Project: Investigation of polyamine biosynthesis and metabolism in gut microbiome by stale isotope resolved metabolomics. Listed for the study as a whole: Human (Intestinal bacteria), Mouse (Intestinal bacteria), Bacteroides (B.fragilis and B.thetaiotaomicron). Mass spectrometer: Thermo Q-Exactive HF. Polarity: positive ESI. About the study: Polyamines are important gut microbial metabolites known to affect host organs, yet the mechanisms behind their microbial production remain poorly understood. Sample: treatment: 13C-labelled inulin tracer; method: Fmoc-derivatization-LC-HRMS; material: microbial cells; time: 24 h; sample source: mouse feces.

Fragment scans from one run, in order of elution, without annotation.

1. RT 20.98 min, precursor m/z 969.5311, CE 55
765.9496	100
182.4635	98
127.3319	74
105.2632	82
89.6044	73
82.5984	89

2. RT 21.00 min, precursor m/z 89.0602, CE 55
70.9640	96
65.0708	87
63.3159	98
53.7420	100
52.3790	85

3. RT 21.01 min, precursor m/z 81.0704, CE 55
78.5072	91
75.6896	96
68.7647	94
68.2678	83
62.1612	100
59.2848	85
57.7921	90
50.6671	90

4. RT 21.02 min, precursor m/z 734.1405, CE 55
173.8905	95
66.0478	100
62.9404	94
54.0374	93

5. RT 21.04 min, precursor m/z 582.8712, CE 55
452.4973	90
312.2257	100
201.0410	84
150.0441	85
146.0922	91
93.0960	87
87.0581	80

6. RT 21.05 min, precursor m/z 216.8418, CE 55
131.7583	89
123.9627	87
115.2926	92
111.1493	100
95.2514	95
82.4624	91
80.0763	83
76.7811	89
67.1209	82
51.4906	85

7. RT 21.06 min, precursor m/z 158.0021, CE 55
150.6372	86
140.7436	100
130.2535	89
125.8716	96
123.9473	86
93.9918	94
91.3994	90
85.7177	83

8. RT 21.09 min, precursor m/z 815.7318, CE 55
455.4324	93
407.1574	100
208.5967	71
103.5857	64
96.4521	85
95.4411	69

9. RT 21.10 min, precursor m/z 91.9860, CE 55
84.0014	98
71.4490	100
68.4532	90
62.7863	84
58.7297	85
56.3030	76
55.3206	80
52.6007	99

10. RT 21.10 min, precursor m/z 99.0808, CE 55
74.7600	96
58.5283	82
55.3914	74
51.1498	100

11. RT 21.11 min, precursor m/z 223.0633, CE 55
116.2535	86
114.0404	100
101.1419	86
76.4988	82
72.8544	76
63.3092	80
55.0562	87

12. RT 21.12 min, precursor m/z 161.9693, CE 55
144.6720	86
59.8608	76
57.3151	61
51.8746	100

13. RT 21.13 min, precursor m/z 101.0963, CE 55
81.2820	100
75.8798	91
74.5246	95
67.6029	81
53.5157	85

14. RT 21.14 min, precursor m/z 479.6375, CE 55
218.3470	98
177.4029	100
165.7120	100
114.0779	100
87.0409	99
84.9634	86
57.6340	81

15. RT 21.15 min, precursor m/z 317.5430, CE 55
291.1964	94
239.0680	100
192.9045	91
174.1383	95
82.1147	85
74.0935	97
67.9080	84

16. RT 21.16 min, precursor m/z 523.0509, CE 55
207.3782	100
171.2240	96
112.4953	82
109.4514	84
103.7026	82
68.5599	75
56.2516	79
55.3561	78

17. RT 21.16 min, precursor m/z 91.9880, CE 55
60.2853	100
56.9908	94
50.0042	91

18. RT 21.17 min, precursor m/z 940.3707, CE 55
526.1921	98
294.0819	100
70.5036	89

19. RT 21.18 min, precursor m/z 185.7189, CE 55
122.2542	78
113.8754	100
113.3324	81
91.1656	81
59.6776	71
54.1072	71
52.0689	81

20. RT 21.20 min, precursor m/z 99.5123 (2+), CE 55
185.5370	85
141.9484	85
112.6131	100
84.5705	92
53.2807	74

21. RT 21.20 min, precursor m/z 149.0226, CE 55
144.9931	100
69.4493	92
53.9502	81

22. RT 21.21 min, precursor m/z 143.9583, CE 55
122.1200	98
100.1550	100
72.4053	74
62.9060	87

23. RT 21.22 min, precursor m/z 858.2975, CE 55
597.5680	79
526.6512	100
427.1936	82
422.9916	70
73.9654	61

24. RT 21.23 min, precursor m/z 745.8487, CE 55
475.4366	100
419.9977	100
277.8144	93
159.8164	95
71.0634	89
52.0693	74

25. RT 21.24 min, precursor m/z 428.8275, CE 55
375.5814	95
207.6566	100
141.9688	91
108.7125	87
60.3103	88
58.6424	74
54.6929	78

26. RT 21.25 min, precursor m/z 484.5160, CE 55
178.9689	81
159.1317	100
63.4671	82
54.4948	76
51.2628	72

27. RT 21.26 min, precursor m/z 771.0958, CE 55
716.8286	92
461.2028	92
275.8921	89
180.1209	79
128.9714	100
96.0602	76
71.0765	69
64.0519	74

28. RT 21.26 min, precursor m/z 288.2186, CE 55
143.7408	100
89.8434	99
69.4252	82
54.3962	93

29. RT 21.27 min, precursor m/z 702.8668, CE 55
626.7449	100
428.6823	89
259.7981	87
84.8740	86
82.9053	79

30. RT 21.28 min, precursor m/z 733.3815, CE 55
671.9119	100
208.7422	89
80.4904	78
70.6662	74

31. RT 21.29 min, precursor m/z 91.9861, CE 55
90.0010	17
89.0024	100
88.0047	7
76.9334	6
65.0393	11
61.9285	10
59.9310	64
57.9356	19
56.9656	4
53.0394	23

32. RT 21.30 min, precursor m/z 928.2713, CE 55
672.3050	99
555.1188	95
205.7519	100
175.5226	94
151.1471	86
76.7360	79
75.2889	73
68.6246	82
67.2384	70

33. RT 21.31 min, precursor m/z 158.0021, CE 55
119.1116	85
75.6927	100
69.3017	93
55.2346	84
54.0885	76

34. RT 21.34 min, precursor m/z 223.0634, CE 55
186.9262	92
167.0539	84
118.9915	84
98.0586	100
61.9821	78

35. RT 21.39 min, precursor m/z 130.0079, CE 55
120.0235	6
107.9507	6
97.0079	45
89.9403	7
88.1125	100
78.9976	10
72.9378	5
71.9300	11
60.9873	4
55.9352	25

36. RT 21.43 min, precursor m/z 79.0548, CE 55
55.0659	77
54.7732	80
53.4898	71
50.9245	100

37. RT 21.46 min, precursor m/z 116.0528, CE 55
90.6706	84
84.9011	94
78.5634	100
68.7690	91
60.4574	72
57.9272	82

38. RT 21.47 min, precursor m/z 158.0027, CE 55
140.4309	100
112.1754	91
99.5854	89
74.8989	74
74.3716	83
68.1481	78
60.9679	74
53.3540	69

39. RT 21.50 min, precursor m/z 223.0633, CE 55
209.5920	100
130.2198	96
111.8920	91
83.5518	83
68.4947	79
66.1839	94
62.6098	82
53.3221	77

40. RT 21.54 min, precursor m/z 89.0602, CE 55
70.1928	97
61.6869	96
55.9303	100

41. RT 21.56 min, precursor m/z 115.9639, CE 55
97.0079	57
93.0370	100
92.9485	5
78.9976	9
75.0267	34
74.9381	15
73.9302	5
59.0499	8
57.9356	6
55.0551	17

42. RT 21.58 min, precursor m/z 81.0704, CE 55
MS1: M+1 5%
72.6444	95
54.1550	93
50.7088	100
50.4043	100

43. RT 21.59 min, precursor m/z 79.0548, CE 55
79.0548	100
77.0392	5
63.9985	4
61.0114	1
57.9356	1
55.0187	2
53.0394	27

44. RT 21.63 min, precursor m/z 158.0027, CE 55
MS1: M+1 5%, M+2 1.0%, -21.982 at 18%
146.9610	7
125.9609	7
125.0024	42
120.0236	12
106.9921	15
97.0079	100
90.9481	14
78.9975	12
72.9377	12
55.9352	45

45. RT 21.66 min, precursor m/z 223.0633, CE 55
185.2645	94
179.5585	85
143.5850	93
94.9982	100
84.7505	83
69.5613	87

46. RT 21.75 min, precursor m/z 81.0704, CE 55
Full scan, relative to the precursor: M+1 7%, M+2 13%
51.8672	84
51.3073	100

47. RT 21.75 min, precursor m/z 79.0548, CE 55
69.2615	100
55.9850	86
54.0269	98
52.0541	75

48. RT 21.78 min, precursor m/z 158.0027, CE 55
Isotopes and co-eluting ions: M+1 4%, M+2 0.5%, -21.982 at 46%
146.9610	8
128.9506	13
125.0025	41
106.9921	20
97.0080	100
90.9481	13
78.9976	29
72.9378	30
71.9300	8
55.9352	62

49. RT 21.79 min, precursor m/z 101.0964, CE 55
87.7283	86
70.2046	77
69.8744	81
62.4314	80
57.3142	74
56.0701	74
55.8793	100
50.6606	74

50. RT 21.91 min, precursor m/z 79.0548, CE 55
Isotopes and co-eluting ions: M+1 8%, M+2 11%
59.3945	100
54.2226	88
51.4320	82

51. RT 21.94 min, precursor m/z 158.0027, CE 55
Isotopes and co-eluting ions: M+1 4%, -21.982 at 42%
146.9613	15
128.9506	18
125.0025	44
106.9920	16
97.0079	85
90.9481	22
78.9976	19
72.9378	43
71.9300	12
55.9352	100

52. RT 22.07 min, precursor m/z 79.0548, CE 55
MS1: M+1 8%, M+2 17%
79.0548	100
77.0392	5
63.9985	2
55.0187	2
53.0395	31
51.0238	4

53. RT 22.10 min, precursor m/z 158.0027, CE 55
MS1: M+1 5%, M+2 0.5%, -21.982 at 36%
146.9610	9
128.9506	19
125.0025	50
107.9505	8
106.9921	23
97.0079	100
90.9481	16
78.9976	30
72.9378	40
55.9352	82

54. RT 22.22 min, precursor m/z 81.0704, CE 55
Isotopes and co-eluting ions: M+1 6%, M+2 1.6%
56.6822	100

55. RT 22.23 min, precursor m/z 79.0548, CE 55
74.9371	100
54.8345	93
51.5568	99
50.4129	92

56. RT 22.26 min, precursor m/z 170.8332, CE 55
134.0394	100
126.5705	84
104.1216	90
63.1175	92
54.5352	70

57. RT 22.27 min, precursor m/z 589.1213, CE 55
509.0486	91
449.6564	100
340.2079	97
178.2849	83
72.7966	84
60.4240	77
57.2364	67

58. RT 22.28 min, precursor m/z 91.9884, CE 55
79.6098	91
73.6643	100
63.9785	69

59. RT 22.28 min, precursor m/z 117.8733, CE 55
97.1509	87
75.2858	83
74.4162	75
59.5558	78
56.8653	81
56.6669	70
55.8954	100
55.8429	81
55.2196	81

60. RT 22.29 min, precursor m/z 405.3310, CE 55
401.2210	100
366.4092	98
178.8188	89
132.0169	86
112.0941	93
54.9920	77

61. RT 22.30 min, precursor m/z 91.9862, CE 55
86.7775	100
52.4650	97

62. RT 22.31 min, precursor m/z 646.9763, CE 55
215.5376	75
194.8790	77
162.4704	100
112.8871	79
100.3089	81
67.3525	77
64.0289	72
54.3422	66

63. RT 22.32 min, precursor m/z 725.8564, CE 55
538.9599	91
432.4275	96
376.0152	90
232.7464	100

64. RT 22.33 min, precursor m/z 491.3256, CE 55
331.6916	91
248.1610	83
246.7695	100
218.8222	79
82.9021	76
57.0227	70
50.0190	62

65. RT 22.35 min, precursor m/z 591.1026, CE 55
404.6246	95
345.5807	100
101.9553	88
75.4044	80
65.6698	80
50.0593	75

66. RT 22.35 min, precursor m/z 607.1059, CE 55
303.0051	100
146.0968	93
103.9099	97
50.9375	89

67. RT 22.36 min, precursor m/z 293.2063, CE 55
249.6462	100
158.4571	99
79.5313	81
73.4228	79
53.4064	73
52.7152	82

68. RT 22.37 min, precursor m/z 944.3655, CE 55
739.6642	100
138.1268	94
112.8724	89
81.9990	71

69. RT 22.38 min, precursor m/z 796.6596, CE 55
193.0987	93
141.9256	90
68.4845	89
61.1206	100

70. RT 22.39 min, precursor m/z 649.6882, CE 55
424.8925	100
320.0532	90
296.2281	87
172.9739	89
153.1506	93
121.1246	94

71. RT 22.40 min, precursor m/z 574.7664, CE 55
537.1537	90
501.3890	96
311.3439	100
118.0791	81

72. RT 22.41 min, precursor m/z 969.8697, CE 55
949.0942	85
773.9276	100
739.0431	90
731.0159	86
456.0184	88

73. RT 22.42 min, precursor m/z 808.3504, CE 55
782.4336	99
552.8785	100
361.8479	89
334.8162	97
314.8710	89
287.7384	95

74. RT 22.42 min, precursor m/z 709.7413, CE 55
617.3837	82
444.4897	86
258.3734	76
253.3934	75
144.7581	100
68.7686	70

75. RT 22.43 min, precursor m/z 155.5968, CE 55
78.2382	76
74.5290	100
68.9240	81
66.6541	74
55.3868	74

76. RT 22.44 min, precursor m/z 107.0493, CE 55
100.0593	100
94.9274	80
93.8907	78
83.0323	96
82.8886	82
80.8768	82
76.9386	88
68.9490	78
64.8921	79
60.9420	84

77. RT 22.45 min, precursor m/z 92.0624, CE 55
60.0719	81
57.4537	100

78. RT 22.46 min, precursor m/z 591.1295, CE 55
328.9275	98
305.7403	91
279.7477	99
154.9418	100
118.9932	86

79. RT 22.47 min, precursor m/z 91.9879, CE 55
89.9000	92
87.0339	92
85.0255	100
83.1066	96
81.8877	92
79.0959	87
77.0135	87
56.0208	87
55.0075	81
52.0513	97

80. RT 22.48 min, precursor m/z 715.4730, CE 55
472.4240	100
422.3336	87
147.8815	84

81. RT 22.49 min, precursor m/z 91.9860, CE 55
70.1236	92
65.1074	100
55.0362	93

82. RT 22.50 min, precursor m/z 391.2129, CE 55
179.3667	78
115.2729	83
105.7360	100
102.3439	76
88.2593	76
76.7436	71
75.6586	72
70.7429	85
68.8469	74

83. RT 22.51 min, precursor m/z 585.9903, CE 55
194.4334	89
154.5452	100
95.9043	92
55.3916	80
51.1755	71

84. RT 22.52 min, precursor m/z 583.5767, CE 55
558.4179	94
467.5065	88
374.9399	100
189.0370	92
122.8657	80
116.0657	75
87.0735	70
53.9811	60

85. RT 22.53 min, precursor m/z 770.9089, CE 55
523.6965	100
510.2285	82
224.7959	80
112.1013	89
101.8918	74

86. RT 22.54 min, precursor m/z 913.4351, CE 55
844.0756	100
594.6374	97
210.9125	96
124.1289	90
91.9861	85
71.8927	76

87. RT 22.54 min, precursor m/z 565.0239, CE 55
542.7401	100
502.6796	95
420.2678	92
365.5667	87
145.7089	88
112.3245	88
72.8567	79
72.4451	78
72.4004	83
69.1903	73

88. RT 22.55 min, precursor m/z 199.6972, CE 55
174.0210	82
110.9747	100
61.0507	68
57.1552	65
50.3823	70

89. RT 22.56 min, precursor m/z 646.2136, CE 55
506.4961	99
467.4365	95
250.9203	100
56.9350	63

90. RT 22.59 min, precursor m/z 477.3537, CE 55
145.7308	89
104.4148	100
68.9417	92
65.1889	79
61.9214	86
58.1537	87
53.3964	70
50.0335	73

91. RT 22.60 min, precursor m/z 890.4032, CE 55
729.7214	100
409.3575	80
367.0693	70
292.1365	72
257.3069	77
141.9080	60

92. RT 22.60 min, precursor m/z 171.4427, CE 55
159.2452	95
113.4519	91
109.4494	95
79.1200	100
64.6256	77
52.4304	80

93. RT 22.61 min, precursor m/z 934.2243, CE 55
863.0025	82
862.3513	100
676.2271	91
200.9207	79

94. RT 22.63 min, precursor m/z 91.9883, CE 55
85.4923	100
75.4891	96
53.6967	82

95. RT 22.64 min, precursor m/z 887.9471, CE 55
429.3174	100
68.9264	96
64.2424	96

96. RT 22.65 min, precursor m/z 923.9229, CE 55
437.5488	92
329.0280	100
79.3238	72

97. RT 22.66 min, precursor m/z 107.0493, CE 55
99.0394	99
92.2990	96
84.4781	90
80.3257	92
72.2505	100
67.4212	82
56.9098	98
53.1262	84

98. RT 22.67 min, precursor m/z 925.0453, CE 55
634.1879	100
436.0238	99
209.0027	85

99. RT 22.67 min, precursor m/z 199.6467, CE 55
194.9819	100
116.8394	71
109.1098	65
84.4117	69
75.5808	82

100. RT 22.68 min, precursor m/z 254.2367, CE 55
184.5267	91
159.4628	86
89.8787	100
70.0431	77
58.4368	98
57.4078	82
54.4617	79
52.7401	90
